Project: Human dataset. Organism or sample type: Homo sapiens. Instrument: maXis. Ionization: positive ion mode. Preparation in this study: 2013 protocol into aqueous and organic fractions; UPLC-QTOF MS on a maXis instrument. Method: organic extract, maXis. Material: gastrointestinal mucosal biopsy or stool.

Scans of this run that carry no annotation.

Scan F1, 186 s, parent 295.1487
<peaks>
223.0925,1.000;
179.1012,0.666;
207.9875,0.623;
221.1132,0.565;
123.0793,0.563;
237.9990,0.559;
183.0605,0.405;
295.1467,0.373;
179.9950,0.325;
153.0187,0.313;
107.0866,0.293;
135.0798,0.255;
140.9928,0.255;
163.0693,0.248;
225.9975,0.238;
123.0397,0.236;
180.0759,0.210;
114.0883,0.208;
121.0980,0.208;
177.0880,0.193;
181.0817,0.193;
203.1054,0.186;
179.1325,0.171;
151.9992,0.167;
163.1510,0.165;
234.8624,0.165;
133.1041,0.156;
157.0936,0.154
</peaks>

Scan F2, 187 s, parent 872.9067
<peaks>
260.1036,1.000;
345.1907,0.645;
203.0829,0.431;
175.0881,0.404;
373.1864,0.349;
143.1163,0.289;
175.1165,0.245;
793.3741,0.239;
451.2248,0.224;
127.0848,0.216;
564.3082,0.212;
346.1944,0.155;
872.9059,0.128;
302.1511,0.110;
104.0516,0.104;
261.1058,0.101;
246.0887,0.087;
794.3772,0.086;
565.3113,0.086;
679.3367,0.084;
304.1570,0.081;
434.1930,0.079;
504.2271,0.078;
374.1896,0.077;
204.0865,0.075;
202.0779,0.073;
120.0799,0.072;
171.1120,0.067
</peaks>

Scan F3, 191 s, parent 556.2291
<peaks>
145.0606,1.000;
249.0929,0.853;
175.0729,0.272;
181.0836,0.265;
325.1641,0.253;
311.1462,0.248;
250.0948,0.246;
139.0069,0.226;
130.0497,0.214;
177.0330,0.200;
409.1448,0.191;
309.1586,0.181;
267.1524,0.176;
193.1189,0.174;
313.1591,0.169;
326.1678,0.169;
169.0596,0.166;
253.1391,0.162;
268.0822,0.162;
165.0900,0.161;
526.1904,0.161;
215.1014,0.157;
183.0630,0.152;
226.1070,0.152;
237.1128,0.149;
173.0946,0.142;
269.1362,0.142;
125.0394,0.140
</peaks>

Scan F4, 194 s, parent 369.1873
<peaks>
237.1081,1.000;
123.0409,0.866;
183.0618,0.582;
255.1197,0.384;
137.0553,0.318;
238.1113,0.240;
369.1855,0.224;
139.0694,0.220;
279.1490,0.208;
180.0755,0.200;
179.1022,0.198;
181.1205,0.196;
167.1095,0.192;
203.0597,0.186;
123.0795,0.184;
114.0912,0.182;
165.0522,0.182;
295.1469,0.176;
157.0205,0.170;
367.2128,0.168;
144.9955,0.154;
185.9780,0.152;
187.1482,0.152;
195.0922,0.152;
151.0460,0.150;
229.0776,0.146;
243.9260,0.146;
135.0822,0.142
</peaks>

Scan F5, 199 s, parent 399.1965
<peaks>
204.0313,1.000;
206.0315,0.688;
115.9610,0.597;
220.0259,0.509;
222.0235,0.436;
207.0318,0.434;
114.0894,0.403;
195.0998,0.397;
205.0373,0.281;
325.1635,0.279;
213.0753,0.260;
111.0781,0.256;
243.0534,0.220;
311.9457,0.200;
331.9515,0.198;
168.0539,0.191;
169.0628,0.185;
181.0813,0.183;
129.9984,0.175;
159.9670,0.173;
189.0074,0.170;
148.0441,0.158;
123.0412,0.156;
123.0796,0.156;
153.0513,0.156;
269.9913,0.152;
149.0592,0.150;
269.1359,0.150
</peaks>

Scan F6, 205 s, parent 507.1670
<peaks>
133.0642,1.000;
225.0422,0.639;
207.0323,0.470;
243.0532,0.438;
189.0209,0.417;
282.0687,0.353;
375.1100,0.255;
134.0674,0.191;
300.0794,0.188;
328.0709,0.175;
357.1000,0.160;
372.0631,0.152;
283.0730,0.130;
339.0897,0.123;
310.0665,0.094;
314.0591,0.089;
105.0694,0.085;
332.0697,0.084;
354.0503,0.080;
208.0382,0.073;
391.0800,0.069;
296.0483,0.066;
301.0843,0.066;
376.1099,0.066;
210.1416,0.057;
373.0681,0.055;
284.0802,0.054;
103.0531,0.053
</peaks>

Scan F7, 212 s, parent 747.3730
<peaks>
385.1811,1.000;
255.1186,0.347;
123.0411,0.246;
179.1017,0.223;
386.1842,0.173;
121.0601,0.144;
183.0628,0.135;
164.0829,0.119;
137.0573,0.098;
181.0787,0.081;
311.1437,0.066;
197.0799,0.060;
387.1850,0.058;
193.0818,0.056;
383.2027,0.054;
157.0141,0.051;
165.0487,0.050;
355.1968,0.050;
184.0655,0.048;
256.1232,0.048;
253.1008,0.047;
180.1090,0.046;
413.2532,0.042;
151.0875,0.041;
152.0615,0.039;
196.0669,0.039;
129.1084,0.038;
228.0179,0.038
</peaks>

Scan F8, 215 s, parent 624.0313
<peaks>
622.0284,1.000;
540.0043,0.119;
477.9868,0.065;
558.0153,0.045;
475.9918,0.031;
393.9684,0.029;
455.9854,0.027;
624.0314,0.024;
413.9739,0.024;
331.9546,0.021
</peaks>

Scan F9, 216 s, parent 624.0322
<peaks>
622.0287,1.000;
540.0052,0.148;
477.9880,0.054;
558.0145,0.044;
393.9696,0.041;
475.9920,0.032;
455.9864,0.032;
415.9720,0.025;
413.9758,0.025;
624.0308,0.022;
331.9531,0.022
</peaks>

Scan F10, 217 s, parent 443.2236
<peaks>
237.1453,1.000;
119.0853,0.856;
149.0577,0.484;
313.1569,0.387;
289.1270,0.382;
181.0792,0.259;
314.1623,0.257;
165.0534,0.213;
133.0639,0.212;
183.0621,0.191;
111.0404,0.189;
255.1168,0.189;
135.0796,0.188;
313.1960,0.188;
271.1199,0.181;
294.9799,0.181;
331.1808,0.171;
235.1293,0.159;
138.0627,0.157;
137.0557,0.147;
163.0415,0.144;
195.0993,0.144;
103.0519,0.140;
193.0792,0.139;
137.0858,0.130;
329.1725,0.129;
422.4159,0.129;
161.0442,0.127
</peaks>

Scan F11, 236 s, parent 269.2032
<peaks>
195.1347,1.000;
151.1450,0.357;
149.1292,0.276;
139.0726,0.265;
109.0988,0.173;
167.1403,0.161;
111.0777,0.156;
107.0828,0.137;
135.1155,0.135;
95.0827,0.115;
137.0935,0.114;
123.1140,0.110;
191.1392,0.108;
135.0768,0.106;
177.1250,0.106;
193.1558,0.092;
125.0925,0.088;
105.0676,0.078;
199.0907,0.070;
255.1519,0.064;
133.0631,0.064;
175.1455,0.064;
121.0974,0.063;
115.9623,0.058;
153.0909,0.054;
119.0827,0.042;
133.0982,0.042;
149.0936,0.039
</peaks>

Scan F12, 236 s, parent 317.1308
<peaks>
277.1357,1.000;
195.1343,0.974;
109.0993,0.382;
139.0733,0.260;
125.0939,0.244;
255.1518,0.239;
196.1376,0.225;
121.0989,0.178;
149.1297,0.168;
123.1159,0.167;
278.1389,0.159;
167.1412,0.156;
111.0786,0.151;
235.1010,0.139;
191.1305,0.132;
137.0924,0.128;
197.1358,0.128;
135.0789,0.127;
151.1443,0.112;
285.1285,0.100;
159.0303,0.098;
209.1064,0.094;
196.1768,0.090;
108.0866,0.088;
278.1638,0.087;
136.1198,0.083;
313.2144,0.083;
91.0523,0.082
</peaks>

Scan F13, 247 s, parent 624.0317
<peaks>
622.0286,1.000;
540.0037,0.130;
477.9879,0.058;
558.0148,0.046;
393.9684,0.037;
475.9908,0.036;
455.9848,0.030;
413.9760,0.025;
331.9513,0.023;
624.0317,0.022;
415.9709,0.021
</peaks>

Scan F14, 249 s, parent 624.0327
<peaks>
622.0285,1.000;
540.0040,0.122;
477.9873,0.055;
558.0134,0.042;
393.9691,0.037;
475.9917,0.032;
455.9849,0.030;
624.0319,0.025;
413.9756,0.020
</peaks>

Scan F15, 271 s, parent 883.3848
<peaks>
453.1879,1.000;
454.1933,0.306;
455.1938,0.155;
133.0623,0.154;
379.1632,0.096;
241.0733,0.085;
337.1651,0.075;
284.8805,0.073;
361.1444,0.072;
516.1347,0.071;
804.7137,0.071;
120.0839,0.069;
367.9454,0.068;
113.0540,0.067;
348.1852,0.067;
391.3591,0.067;
632.8480,0.067;
532.1469,0.066;
565.9969,0.066;
239.0653,0.065;
451.1744,0.064;
317.0956,0.063;
347.2215,0.063;
421.1949,0.063;
208.0871,0.062;
609.3383,0.061;
335.0952,0.059;
504.7326,0.059
</peaks>

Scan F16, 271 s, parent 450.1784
<peaks>
133.0638,1.000;
319.1216,0.293;
105.0688,0.283;
268.0952,0.223;
405.0552,0.223;
263.1291,0.217;
243.1797,0.201;
258.9285,0.198;
194.0331,0.196;
203.1391,0.196;
211.1058,0.190;
375.8187,0.190;
390.2235,0.190;
321.2013,0.188;
159.0775,0.185;
277.1347,0.185;
220.1758,0.182;
322.7700,0.182;
166.0799,0.177;
188.0249,0.177;
411.7838,0.177;
178.0885,0.174;
189.0129,0.171;
179.0633,0.168;
303.1540,0.168;
254.9934,0.166;
113.0540,0.163;
187.0069,0.163
</peaks>

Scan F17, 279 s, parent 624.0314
<peaks>
622.0286,1.000;
540.0052,0.114;
477.9880,0.055;
558.0153,0.040;
393.9698,0.034;
455.9850,0.031;
475.9923,0.029;
624.0315,0.023
</peaks>

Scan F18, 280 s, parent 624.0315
<peaks>
622.0286,1.000;
540.0041,0.111;
477.9868,0.050;
558.0140,0.042;
475.9915,0.032;
393.9685,0.031;
455.9861,0.027;
624.0318,0.025
</peaks>

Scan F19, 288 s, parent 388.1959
<peaks>
175.0152,1.000;
331.1299,0.561;
275.0670,0.136;
231.0773,0.125;
332.1325,0.087;
176.0179,0.082;
227.0456,0.079;
147.1165,0.040;
193.0252,0.025;
276.0710,0.023;
181.0257,0.021
</peaks>

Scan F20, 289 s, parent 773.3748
<peaks>
331.1297,1.000;
387.1923,0.713;
332.1325,0.163;
388.1945,0.161;
175.0140,0.064;
231.0779,0.054;
275.0667,0.050;
389.1972,0.025;
333.1329,0.024
</peaks>

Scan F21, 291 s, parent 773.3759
<peaks>
331.1313,1.000;
387.1942,0.516;
437.1857,0.268;
622.0231,0.157;
275.0688,0.132;
175.0144,0.118;
388.1947,0.115;
184.0747,0.092;
425.8873,0.091;
335.0844,0.090;
119.0832,0.088;
333.1432,0.086;
369.2240,0.086;
589.3147,0.086;
611.0817,0.086;
283.1153,0.085;
181.0184,0.082;
441.9689,0.082;
332.1317,0.079;
409.1584,0.079;
229.0096,0.078;
297.0181,0.078;
343.6603,0.078;
327.7891,0.077;
297.0729,0.076;
111.0006,0.074;
137.0577,0.074;
101.0599,0.073
</peaks>

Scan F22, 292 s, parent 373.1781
<peaks>
268.2614,1.000;
269.2645,0.292;
175.0146,0.148;
268.3017,0.091;
243.0341,0.065;
212.9467,0.062;
175.9912,0.050;
299.0117,0.050;
111.0718,0.047;
95.0835,0.046;
340.7223,0.044;
109.1027,0.042;
267.9294,0.042;
316.1195,0.042;
119.9511,0.041;
133.0641,0.041;
269.9145,0.041;
162.9745,0.041;
261.0530,0.041;
261.9664,0.040;
288.8532,0.040;
174.0348,0.039;
304.2834,0.039;
361.2088,0.039;
125.0995,0.038;
147.1171,0.038;
168.0145,0.038;
271.9234,0.038
</peaks>

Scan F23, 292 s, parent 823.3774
<peaks>
437.1927,1.000;
438.1979,0.155;
119.0840,0.152;
409.2214,0.145;
409.2535,0.130;
410.2566,0.129;
435.9884,0.118;
437.0973,0.114;
451.0793,0.112;
121.0836,0.111;
471.1726,0.111;
588.4367,0.111;
242.9566,0.109;
373.1608,0.106;
120.0600,0.103;
422.0440,0.103;
279.1226,0.100;
251.1263,0.099;
433.2534,0.099;
175.0721,0.097;
519.4957,0.096;
165.0901,0.094;
138.0697,0.093;
139.0055,0.093;
509.0065,0.093;
512.0921,0.093;
472.0718,0.091;
185.0144,0.090
</peaks>

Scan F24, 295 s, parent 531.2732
<peaks>
119.0856,1.000;
133.0646,0.158;
263.1275,0.118;
135.0796,0.098;
120.0887,0.087;
107.0850,0.034;
264.1302,0.026;
111.0434,0.025;
129.0541,0.021;
117.0692,0.020
</peaks>

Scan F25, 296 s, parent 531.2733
<peaks>
119.0854,1.000;
133.0641,0.163;
135.0799,0.126;
263.1259,0.115;
120.0878,0.105;
107.0846,0.041;
117.0693,0.035;
91.0533,0.026;
118.0857,0.024;
111.0447,0.024;
104.0604,0.021;
157.0992,0.020
</peaks>

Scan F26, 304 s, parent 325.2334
<peaks>
325.2346,1.000;
233.1534,0.152;
185.0441,0.090;
207.0435,0.086;
164.0847,0.079;
179.1406,0.079;
269.1749,0.078;
123.1154,0.076;
215.0928,0.075;
309.9650,0.074;
140.0739,0.073;
185.9944,0.072;
274.0582,0.072;
217.1149,0.070;
203.1420,0.069;
137.9740,0.068;
188.0572,0.068;
105.0735,0.067;
130.0090,0.067;
216.0326,0.067;
247.8986,0.065;
251.1200,0.064;
163.1446,0.063;
181.1174,0.062;
233.8966,0.062;
320.9514,0.062;
124.0368,0.061;
177.0212,0.061
</peaks>

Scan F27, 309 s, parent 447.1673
<peaks>
391.1007,1.000;
133.0638,0.389;
335.0409,0.260;
445.3203,0.200;
161.0311,0.194;
294.9879,0.191;
175.0116,0.189;
167.9887,0.178;
243.0632,0.174;
301.1776,0.174;
259.0129,0.163;
325.2926,0.163;
204.0297,0.161;
190.0501,0.159;
257.1724,0.155;
119.0840,0.153;
223.0092,0.144;
149.0932,0.140;
341.1627,0.140;
153.0978,0.138;
391.1705,0.133;
229.1721,0.131;
350.3216,0.131;
98.9765,0.129;
142.9397,0.129;
235.1354,0.129;
266.9616,0.129;
425.1082,0.129
</peaks>

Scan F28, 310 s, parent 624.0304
<peaks>
622.0287,1.000;
540.0051,0.119;
477.9879,0.051;
558.0145,0.040;
475.9924,0.030;
393.9681,0.027;
624.0303,0.025;
413.9742,0.024;
455.9865,0.023
</peaks>

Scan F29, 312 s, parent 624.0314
<peaks>
622.0288,1.000;
540.0045,0.130;
477.9878,0.054;
558.0143,0.043;
475.9919,0.031;
455.9849,0.028;
393.9693,0.027;
624.0315,0.021;
413.9765,0.020
</peaks>

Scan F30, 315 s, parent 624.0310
<peaks>
622.0285,1.000;
540.0052,0.122;
477.9877,0.054;
558.0154,0.041;
455.9866,0.029;
624.0328,0.029;
475.9917,0.028;
393.9690,0.025;
415.9716,0.020
</peaks>
